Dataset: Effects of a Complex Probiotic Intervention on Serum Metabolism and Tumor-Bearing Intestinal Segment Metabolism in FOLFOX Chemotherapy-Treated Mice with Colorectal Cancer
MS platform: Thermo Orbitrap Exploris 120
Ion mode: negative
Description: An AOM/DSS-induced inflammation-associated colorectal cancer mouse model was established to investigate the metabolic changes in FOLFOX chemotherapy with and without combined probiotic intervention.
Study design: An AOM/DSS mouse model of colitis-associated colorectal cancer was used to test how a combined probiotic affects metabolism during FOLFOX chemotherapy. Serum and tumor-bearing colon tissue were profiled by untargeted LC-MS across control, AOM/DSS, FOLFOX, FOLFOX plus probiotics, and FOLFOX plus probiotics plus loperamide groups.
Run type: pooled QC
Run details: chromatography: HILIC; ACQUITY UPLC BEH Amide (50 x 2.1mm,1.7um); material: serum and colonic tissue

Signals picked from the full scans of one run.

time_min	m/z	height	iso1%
2.91	396.004	2.9e5	-
2.91	166.028	2.3e5	-
2.91	227.128	2.2e5	-
2.91	364.091	1.9e5	-
2.91	491.122	1.8e5	-
2.91	277.216	1.7e5	-
2.91	683.999	1.5e5	-
2.91	554.156	1.4e5	-
2.91	81.953	1.4e5	-
2.91	934.026	1.4e5	-
2.91	266.018	1.4e5	-
2.91	357.109	1.2e5	-
2.91	243.047	7.4e4	-
2.91	664.014	6.8e4	-
2.91	298.246	4.8e4	-
2.91	220.178	4.0e4	-
2.92	85.029	1.7e6	3
2.92	87.008	1.5e6	-
2.92	124.012	1.1e6	17
2.92	95.013	1.1e6	9
2.92	286.977	9.3e5	-
2.92	359.118	8.4e5	-
2.92	326.108	7.7e5	-
2.92	281.995	6.6e5	-
2.92	83.013	5.9e5	-
2.92	206.010	5.7e5	-
2.92	695.174	5.0e5	-
2.92	82.029	4.5e5	-
2.92	73.029	4.3e5	-
2.92	274.140	4.0e5	-
2.92	128.034	3.7e5	-
2.92	484.132	3.5e5	-
2.92	191.019	3.4e5	-
2.92	103.003	2.9e5	-
2.92	97.029	2.8e5	-
2.92	558.982	2.5e5	-
2.92	115.040	2.3e5	-
2.92	268.066	2.3e5	-
2.92	205.052	2.2e5	-
2.92	88.004	2.0e5	-
2.92	155.046	2.0e5	-
2.92	147.029	1.9e5	-
2.92	215.045	1.9e5	-
2.92	173.056	1.8e5	-
2.92	225.061	1.7e5	-
2.92	221.983	1.7e5	-
2.92	305.248	1.5e5	-
2.92	202.071	1.5e5	-
2.92	321.066	1.5e5	-
2.92	94.980	1.4e5	-
2.92	333.057	1.4e5	-
2.92	255.071	1.4e5	-
2.92	309.064	1.4e5	-
2.92	435.295	1.3e5	-
2.92	288.973	1.3e5	-
2.92	210.016	1.1e5	-
2.92	464.107	8.6e4	-
2.92	190.071	8.5e4	-
2.92	459.295	7.8e4	-
2.92	321.079	7.4e4	-
2.92	112.015	6.9e4	-
2.92	126.905	4.9e4	-
2.92	188.056	4.6e4	-
2.92	199.170	4.5e4	-
2.93	546.171	8.5e5	-
2.93	221.066	7.4e5	7
2.93	139.026	6.9e5	-
2.93	226.082	3.4e5	-
2.93	217.036	3.3e5	-
2.93	105.019	3.2e5	-
2.93	172.061	2.4e5	-
2.93	116.035	2.4e5	-
2.93	363.998	2.2e5	-
2.93	116.928	1.7e5	-
2.93	75.008	1.7e5	-
2.93	99.045	1.6e5	-
2.93	283.029	1.6e5	-
2.93	122.975	1.5e5	-
2.93	267.082	1.1e5	-
2.93	514.100	1.0e5	-
2.93	183.028	9.6e4	-
2.93	199.010	9.4e4	-
2.93	134.046	8.9e4	-
2.93	353.006	8.7e4	-
2.93	219.033	8.3e4	-
2.93	309.279	7.6e4	-
2.93	329.247	5.4e4	-
2.93	311.294	4.8e4	-
2.94	326.144	2.5e5	-
2.94	299.005	1.5e5	-
2.94	185.056	1.1e5	-
2.94	174.992	1.1e5	-
2.94	329.027	1.1e5	-
2.94	202.026	1.0e5	-
2.94	328.235	9.4e4	-
2.94	269.211	9.4e4	-
2.94	331.082	8.4e4	-
2.94	171.040	5.6e4	-
2.95	208.984	6.8e5	-
2.95	275.031	6.6e5	-
2.95	103.040	5.7e5	-
2.95	102.056	2.9e5	-
2.95	119.976	2.5e5	-
2.95	261.028	2.3e5	-
2.95	155.001	1.7e5	-
2.95	858.544	1.0e5	-
2.95	398.122	8.6e4	-
2.95	330.030	4.8e4	-
2.95	122.024	3.9e4	-
2.95	418.324	3.1e4	-
2.95	437.289	2.8e4	-
2.96	341.083	1.6e6	11
2.96	213.012	1.1e6	-
2.96	274.060	3.2e5	-
2.96	325.087	2.7e5	13
2.96	245.113	2.7e5	-
2.96	323.134	2.0e5	-
2.96	407.130	1.9e5	-
2.96	217.082	1.9e5	-
2.96	302.072	1.7e5	-
2.96	314.064	1.4e5	-
2.96	229.007	1.3e5	-
2.96	258.082	1.2e5	-
2.96	365.088	9.9e4	-
2.96	425.123	6.4e4	-
2.96	117.069	5.5e4	-
2.96	373.042	4.2e4	-
2.96	337.093	3.8e4	-
2.96	219.977	3.3e4	-
2.96	342.129	2.5e4	-
2.97	224.958	8.9e4	-
2.97	125.900	8.1e4	-
2.97	143.991	7.2e4	-
2.97	293.068	6.1e4	-
2.97	162.982	4.8e4	-
2.97	236.970	3.6e4	-
2.99	199.037	1.1e6	-
2.99	766.926	5.8e5	75
2.99	735.908	3.1e5	75
2.99	260.023	1.6e5	-
2.99	738.422	9.1e4	122
2.99	335.079	6.7e4	-
2.99	378.240	6.5e4	-
2.99	160.061	5.0e4	-
2.99	255.250	3.8e4	-
2.99	182.988	3.4e4	-
3.00	736.915	5.4e5	44
3.00	328.106	4.4e5	-
3.00	769.949	2.0e5	81
3.00	162.939	2.0e5	-
3.00	739.938	1.7e5	-
3.00	307.083	1.2e5	-
3.00	297.279	3.4e4	-
3.01	269.088	1.6e6	-
3.01	278.087	1.4e6	11
3.01	528.277	8.4e5	-
3.01	180.066	7.1e5	21
3.01	260.077	4.5e5	-
3.01	189.066	2.1e5	-
3.01	244.082	1.3e5	-
3.01	270.251	3.9e4	-
3.02	271.106	1.0e6	10
3.02	253.092	9.5e5	14
3.02	244.058	6.5e5	-
3.02	313.113	4.2e5	-
3.02	217.022	2.9e5	-
3.02	177.040	2.8e5	-
3.02	198.074	2.5e5	-
3.02	278.043	2.2e5	-
3.02	223.081	2.2e5	-
3.02	303.078	1.9e5	-
3.02	314.979	1.7e5	-
3.02	218.021	1.7e5	-
3.02	221.154	1.2e5	-
3.02	200.032	1.1e5	-
3.02	237.061	9.7e4	-
3.02	209.066	8.9e4	-
3.02	728.911	7.9e4	-
3.02	159.029	7.8e4	-
3.02	467.060	7.7e4	-
3.02	137.024	7.7e4	-
3.02	465.968	7.7e4	-
3.02	435.030	7.2e4	-
3.02	285.121	6.3e4	-
3.02	103.956	6.2e4	-
3.02	299.258	4.6e4	-
3.02	148.040	4.0e4	-
3.02	248.972	3.2e4	-
3.03	686.809	1.5e6	19
3.03	507.979	8.5e5	-
3.03	410.001	8.4e5	15
3.03	246.020	6.2e5	10
3.03	604.864	5.7e5	14
3.03	434.947	4.6e5	-
3.03	159.965	4.2e5	-
3.03	336.970	4.0e5	-
3.03	312.025	3.3e5	-
3.03	605.956	3.2e5	-
3.03	337.053	2.8e5	-
3.03	552.897	2.8e5	-
3.03	509.977	2.7e5	-
3.03	510.932	2.4e5	-
3.03	353.208	2.2e5	23
3.03	650.848	2.0e5	-
3.03	338.928	1.9e5	-
3.03	411.090	1.5e5	-
3.03	690.807	1.4e5	-
3.03	703.932	1.4e5	-
3.03	147.946	1.4e5	-
3.03	984.714	1.3e5	-
3.03	452.900	1.3e5	-
3.03	221.984	1.2e5	-
3.03	265.074	1.2e5	-
3.03	97.977	1.1e5	-
3.03	379.225	1.1e5	-
3.03	552.874	9.2e4	-
3.03	299.001	9.1e4	-
3.03	494.955	9.0e4	-
3.03	199.001	8.9e4	-
3.03	441.973	8.8e4	-
3.03	233.077	8.5e4	-
3.03	608.909	8.4e4	-
3.03	592.830	7.7e4	-
3.03	277.032	7.4e4	-
3.03	824.722	7.1e4	-
3.03	149.944	6.5e4	-
3.03	215.014	6.5e4	-
3.03	826.716	6.2e4	-
3.03	698.899	6.2e4	-
3.03	144.973	6.1e4	-
3.03	248.995	5.2e4	-
3.03	276.030	5.2e4	-
3.03	144.066	4.8e4	-
3.03	922.699	4.5e4	-
3.03	414.954	4.0e4	-
3.04	506.887	1.8e6	11
3.04	310.933	1.5e6	7
3.04	187.001	1.3e6	6
3.04	588.832	1.2e6	10
3.04	407.986	1.1e6	-
3.04	505.963	1.1e6	-
3.04	784.786	9.4e5	21
3.04	744.850	8.3e5	19
3.04	392.879	7.8e5	9
3.04	294.902	6.7e5	-
3.04	490.856	6.4e5	12
3.04	142.975	6.2e5	-
3.04	603.939	5.7e5	-
3.04	114.980	5.0e5	-
3.04	226.048	4.7e5	-
3.04	882.762	4.7e5	-
3.04	884.759	3.8e5	-
3.04	454.917	3.7e5	-
3.04	714.895	3.5e5	69
3.04	128.071	3.5e5	-
3.04	310.009	3.4e5	-
3.04	684.885	3.3e5	64
3.04	158.969	3.2e5	-
3.04	532.923	3.1e5	-
3.04	842.827	3.0e5	-
3.04	436.905	2.8e5	-
3.04	249.025	2.4e5	-
3.04	980.740	2.4e5	-
3.04	228.064	2.3e5	-
3.04	412.956	2.3e5	-
3.04	137.996	2.1e5	-
3.04	982.729	1.9e5	-
3.04	212.956	1.8e5	-
3.04	463.952	1.8e5	-
3.04	356.939	1.7e5	-
3.04	196.058	1.6e5	-
3.04	480.931	1.6e5	-
3.04	238.993	1.6e5	-
3.04	296.900	1.5e5	-
3.04	561.929	1.5e5	-
3.04	391.152	1.4e5	-
3.04	630.900	1.4e5	-
3.04	436.945	1.4e5	-
3.04	453.896	1.3e5	-
3.04	741.851	1.3e5	-
3.04	172.985	1.3e5	-
3.04	377.209	1.2e5	-
3.04	840.751	1.2e5	-
3.04	670.835	1.1e5	-
3.04	201.016	1.1e5	-
3.04	742.775	1.1e5	-
3.04	551.873	1.1e5	-
3.04	267.089	1.0e5	-
3.04	510.883	9.9e4	-
3.04	396.979	9.5e4	-
3.04	839.828	9.3e4	-
3.04	283.255	9.2e4	-
3.04	736.795	8.8e4	-
3.04	490.913	8.7e4	-
3.04	132.946	8.5e4	-
3.04	287.051	8.3e4	-
3.04	381.240	8.3e4	-
3.04	768.812	8.2e4	-
3.04	283.104	8.2e4	-
3.04	855.734	7.9e4	-
3.04	355.918	7.8e4	-
3.04	365.975	7.4e4	-
3.04	643.874	6.5e4	-
3.04	707.773	6.5e4	-
3.04	842.751	6.4e4	-
3.04	202.938	6.4e4	-
3.04	207.050	6.1e4	-
3.04	924.690	6.0e4	-
3.04	171.027	5.9e4	-
3.04	509.861	5.1e4	-
3.04	512.931	4.9e4	-
3.04	125.035	3.4e4	-
3.05	294.118	9.3e5	12
3.05	267.074	5.7e5	-
3.05	242.043	4.9e5	-
3.05	221.030	3.7e5	-
3.05	119.017	3.7e5	-
3.05	215.007	3.3e5	-
3.05	648.849	2.4e5	-
3.05	238.092	2.0e5	-
3.05	179.038	2.0e5	-
3.05	217.011	1.9e5	-
3.05	262.092	1.6e5	-
3.05	550.875	1.4e5	-
3.05	352.212	1.3e5	-
3.05	644.798	1.3e5	-
3.05	235.121	1.1e5	-
3.05	197.092	1.0e5	-
3.05	140.035	9.2e4	-
3.05	223.027	8.1e4	-
3.05	154.062	7.7e4	-
3.05	171.006	7.1e4	-
3.05	145.098	4.9e4	-
3.06	283.067	5.8e5	-
3.06	188.082	2.1e5	-
3.06	381.044	1.0e5	-
3.06	546.822	8.9e4	-
3.06	352.866	5.6e4	-
3.06	726.745	5.5e4	-
3.06	203.093	5.5e4	-
3.06	689.781	5.0e4	61
3.06	380.256	4.0e4	-
3.06	349.944	3.9e4	-
3.08	350.868	1.7e5	-
3.08	277.073	1.5e5	-
3.08	135.029	1.4e5	-
3.08	219.986	1.4e5	-
3.08	299.098	1.3e5	-
3.08	154.037	1.1e5	-
3.08	252.892	9.0e4	-
3.08	191.019	5.5e4	-
3.08	193.035	4.7e4	-
3.08	199.969	3.2e4	-
3.08	220.178	2.0e4	-
3.09	182.031	2.7e5	-
3.09	448.845	1.5e5	-
3.09	123.902	1.2e5	-
3.09	628.768	6.9e4	-
3.09	530.791	6.6e4	-
3.09	548.820	5.1e4	-
3.09	117.954	5.0e4	-
3.09	133.050	5.0e4	-
3.09	450.844	4.8e4	-
3.09	162.982	3.4e4	-
3.09	254.890	3.2e4	-
3.09	592.810	2.8e4	-
3.09	118.992	2.2e4	-
3.10	187.072	6.3e5	-
3.10	116.035	4.9e5	6
3.10	236.860	1.3e5	-
3.10	334.837	1.1e5	-
3.10	432.814	6.6e4	-
3.10	132.867	5.4e4	-
3.10	125.900	5.2e4	-
3.10	628.824	3.8e4	-
3.10	336.835	2.8e4	-
3.10	217.029	2.8e4	-
3.10	437.290	2.5e4	-
3.10	161.944	2.3e4	-
3.10	885.548	2.2e4	-
3.10	492.834	2.1e4	-
3.10	177.030	2.0e4	-
3.11	296.098	9.9e4	-
3.11	572.859	6.5e4	-
3.11	216.987	5.5e4	-
3.11	158.045	4.5e4	-
3.11	103.003	4.5e4	-
3.11	432.872	4.1e4	-
3.11	395.853	3.5e4	-
3.11	238.859	3.1e4	-
3.11	612.794	3.0e4	-
3.13	162.939	5.4e5	-
3.13	474.882	6.3e4	-
3.13	530.849	4.5e4	-
3.13	493.831	4.4e4	-
3.13	353.843	2.9e4	-
3.13	178.035	2.6e4	-
3.13	574.860	2.3e4	-
3.13	514.817	2.2e4	-
3.13	710.771	2.0e4	-
